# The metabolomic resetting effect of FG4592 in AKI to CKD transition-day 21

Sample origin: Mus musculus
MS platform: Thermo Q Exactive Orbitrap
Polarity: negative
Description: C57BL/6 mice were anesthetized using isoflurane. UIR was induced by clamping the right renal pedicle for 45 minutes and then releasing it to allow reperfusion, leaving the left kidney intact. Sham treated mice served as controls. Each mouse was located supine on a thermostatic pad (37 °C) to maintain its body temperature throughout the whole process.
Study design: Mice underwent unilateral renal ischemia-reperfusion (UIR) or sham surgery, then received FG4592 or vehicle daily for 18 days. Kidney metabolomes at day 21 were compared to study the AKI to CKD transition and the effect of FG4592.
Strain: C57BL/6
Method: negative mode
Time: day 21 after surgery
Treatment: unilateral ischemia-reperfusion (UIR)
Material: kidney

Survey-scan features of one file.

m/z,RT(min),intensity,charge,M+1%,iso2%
124.014,13.45,7.0e4,-,-,-
436.283,13.47,8.9e5,-,-,-
461.098,13.47,8.6e5,1,36,-
347.011,13.47,8.5e5,1,25,-
402.132,13.47,5.9e5,-,-,-
659.548,13.47,5.6e5,1,47,-
118.049,13.47,5.6e5,-,-,-
480.310,13.47,5.3e5,-,-,-
569.338,13.47,5.3e5,-,-,-
279.233,13.47,5.1e5,-,-,-
539.076,13.47,4.8e5,1,42,-
774.545,13.47,4.6e5,1,67,13
84.950,13.47,4.6e5,-,-,-
121.028,13.47,4.4e5,-,-,-
92.672,13.47,4.3e5,-,-,-
403.127,13.47,3.5e5,-,-,-
257.212,13.47,3.4e5,-,-,-
724.459,13.47,3.4e5,1,68,-
806.499,13.47,3.3e5,-,-,-
301.239,13.47,3.3e5,-,-,-
575.052,13.47,3.1e5,-,-,-
481.314,13.47,2.9e5,-,-,-
642.363,13.47,2.9e5,-,-,-
616.362,13.47,2.9e5,-,-,-
478.294,13.47,2.9e5,-,-,-
742.542,13.47,2.9e5,-,-,-
359.224,13.47,2.8e5,-,-,-
109.998,13.47,2.8e5,-,-,-
233.154,13.47,2.7e5,-,-,-
93.819,13.47,2.6e5,-,-,-
311.223,13.47,2.6e5,-,-,-
782.498,13.47,2.2e5,-,-,-
342.248,13.47,2.2e5,-,-,-
85.998,13.47,2.2e5,-,-,-
218.103,13.47,2.2e5,-,-,-
407.247,13.47,2.1e5,-,-,-
716.524,13.47,2.0e5,-,-,-
281.249,13.47,2.0e5,-,-,-
577.050,13.47,1.9e5,-,-,-
165.055,13.47,1.9e5,-,-,-
997.812,13.47,1.9e5,-,-,-
818.374,13.47,1.8e5,-,-,-
808.513,13.47,1.7e5,-,-,-
124.006,13.47,1.7e5,-,-,-
412.193,13.47,1.5e5,-,-,-
525.095,13.47,1.2e5,-,-,-
773.534,13.47,8.9e4,-,-,-
130.943,13.47,8.2e4,-,-,-
85.173,13.47,7.5e4,-,-,-
507.104,13.50,7.9e5,1,43,27
747.519,13.50,6.7e5,1,54,-
883.539,13.50,6.5e5,1,64,25
455.251,13.50,5.7e5,-,-,-
525.114,13.50,4.9e5,1,16,-
287.045,13.50,4.2e5,-,-,-
456.195,13.50,3.7e5,-,-,-
309.207,13.50,3.6e5,-,-,-
609.215,13.50,3.6e5,-,-,-
671.466,13.50,3.2e5,-,-,-
450.135,13.50,3.1e5,-,-,-
123.901,13.50,2.7e5,-,-,-
534.321,13.50,2.6e5,-,-,-
673.481,13.50,2.4e5,-,-,-
812.544,13.50,2.2e5,1,48,-
793.503,13.50,2.0e5,-,-,-
524.280,13.50,1.7e5,-,-,-
585.081,13.50,1.5e5,-,-,-
195.905,13.50,9.5e4,-,-,-
764.524,13.50,8.7e4,-,-,-
180.033,13.50,7.6e4,-,-,-
369.240,13.52,7.8e5,-,-,-
211.133,13.52,6.6e5,-,-,-
570.369,13.52,6.3e5,-,-,-
499.072,13.52,5.9e5,-,-,-
142.923,13.52,5.8e5,-,-,-
542.104,13.52,5.5e5,-,-,-
112.998,13.52,4.2e5,-,-,-
455.028,13.52,2.0e5,-,-,-
817.372,13.52,2.0e5,-,-,-
154.946,13.52,9.4e4,-,-,-
125.899,13.52,5.5e4,-,-,-
356.281,13.55,5.8e5,-,-,-
293.213,13.55,4.1e5,-,-,-
461.268,13.55,4.1e5,-,-,-
94.003,13.55,2.7e5,-,-,-
153.029,13.55,2.0e5,-,-,-
786.531,13.55,1.7e5,1,64,-
811.534,13.55,1.5e5,-,-,-
119.033,13.55,1.5e5,-,-,-
151.997,13.55,1.4e5,-,-,-
585.353,13.55,1.1e5,-,-,-
747.567,13.57,5.6e5,1,50,-
161.009,13.57,4.4e5,-,-,-
118.003,13.57,3.2e5,-,-,-
394.263,13.57,2.5e5,-,-,-
624.352,13.57,1.5e5,-,-,-
636.350,13.57,1.2e5,-,-,-
353.213,13.57,1.2e5,-,-,-
498.263,13.60,8.7e5,-,-,-
524.336,13.60,5.9e5,1,28,-
599.501,13.60,4.5e5,1,38,-
138.889,13.60,2.6e5,-,-,-
466.124,13.60,2.5e5,-,-,-
150.990,13.60,1.9e5,-,-,-
143.921,13.60,1.7e5,-,-,-
164.009,13.60,1.7e5,-,-,-
178.843,13.60,1.6e5,-,-,-
857.677,13.60,1.4e5,-,-,-
558.334,13.60,1.4e5,-,-,-
140.034,13.60,1.2e5,-,-,-
571.371,13.60,1.1e5,-,-,-
180.841,13.60,1.0e5,-,-,-
269.034,13.60,1.0e5,-,-,-
91.002,13.60,9.3e4,-,-,-
582.378,13.60,7.5e4,-,-,-
194.081,13.62,3.9e5,-,-,-
150.888,13.62,2.3e5,-,-,-
508.341,13.62,2.2e5,-,-,-
134.899,13.62,1.5e5,-,-,-
151.039,13.62,1.4e5,-,-,-
141.029,13.62,1.2e5,-,-,-
149.999,13.62,1.0e5,-,-,-
136.888,13.62,7.6e4,-,-,-
171.076,13.62,6.8e4,-,-,-
147.019,13.62,5.8e4,-,-,-
153.018,13.65,9.3e4,-,-,-
835.557,13.65,6.4e4,-,-,-
150.055,13.65,6.2e4,-,-,-
825.549,13.65,6.0e4,-,-,-
195.999,13.65,5.7e4,-,-,-
371.066,13.67,4.5e5,-,-,-
829.581,13.67,2.7e5,-,-,-
291.200,13.67,2.5e5,-,-,-
535.305,13.67,2.4e5,-,-,-
817.581,13.67,2.1e5,-,-,-
171.102,13.67,9.9e4,-,-,-
110.023,13.67,8.7e4,-,-,-
138.055,13.67,8.5e4,-,-,-
312.095,13.67,7.4e4,-,-,-
112.984,13.70,7.0e5,-,-,-
686.331,13.70,5.4e5,-,-,-
133.998,13.70,1.3e5,-,-,-
653.162,13.70,1.3e5,-,-,-
138.959,13.70,1.1e5,-,-,-
666.400,13.70,1.0e5,-,-,-
216.012,13.70,9.1e4,-,-,-
404.130,13.70,8.3e4,-,-,-
519.177,13.70,7.7e4,-,-,-
99.007,13.70,7.7e4,-,-,-
186.113,13.70,7.2e4,-,-,-
212.999,13.70,6.5e4,-,-,-
809.517,13.70,6.1e4,-,-,-
94.508,13.70,3.3e4,-,-,-
753.228,13.73,8.2e5,-,-,-
586.315,13.73,5.7e5,-,-,-
295.228,13.73,3.3e5,-,-,-
435.251,13.73,1.7e5,-,-,-
115.039,13.73,1.1e5,-,-,-
136.033,13.73,7.5e4,-,-,-
190.014,13.73,7.2e4,-,-,-
159.938,13.73,6.2e4,-,-,-
147.065,13.73,6.1e4,-,-,-
805.575,13.73,5.9e4,-,-,-
212.057,13.73,5.4e4,-,-,-
662.332,13.75,7.9e5,-,-,-
357.123,13.75,2.8e5,-,-,-
656.343,13.75,2.7e5,-,-,-
299.259,13.75,1.8e5,-,-,-
554.337,13.75,1.7e5,1,43,-
485.093,13.75,1.6e5,-,-,-
181.050,13.75,1.5e5,-,-,-
311.118,13.75,1.2e5,-,-,-
128.070,13.75,1.2e5,-,-,-
241.083,13.75,9.9e4,-,-,-
503.145,13.75,9.2e4,-,-,-
211.061,13.75,9.0e4,-,-,-
196.984,13.75,8.4e4,-,-,-
102.018,13.75,7.9e4,-,-,-
227.129,13.75,7.8e4,-,-,-
160.060,13.75,7.6e4,-,-,-
279.197,13.78,7.7e5,-,-,-
351.185,13.78,4.6e5,1,23,-
838.589,13.78,2.5e5,-,-,-
216.853,13.78,1.5e5,-,-,-
154.050,13.78,9.2e4,-,-,-
166.050,13.78,9.0e4,-,-,-
256.072,13.78,8.4e4,-,-,-
157.900,13.78,8.3e4,-,-,-
749.574,13.78,6.3e4,-,-,-
395.257,13.80,5.0e5,-,-,-
816.577,13.80,3.2e5,-,-,-
121.003,13.80,3.0e5,-,-,-
481.333,13.80,3.0e5,1,41,-
638.369,13.80,2.8e5,1,43,-
830.592,13.80,2.6e5,-,-,-
160.934,13.80,2.4e5,-,-,-
804.570,13.80,2.2e5,-,-,-
267.233,13.80,2.1e5,-,-,-
486.148,13.80,1.1e5,-,-,-
539.320,13.80,1.1e5,-,-,-
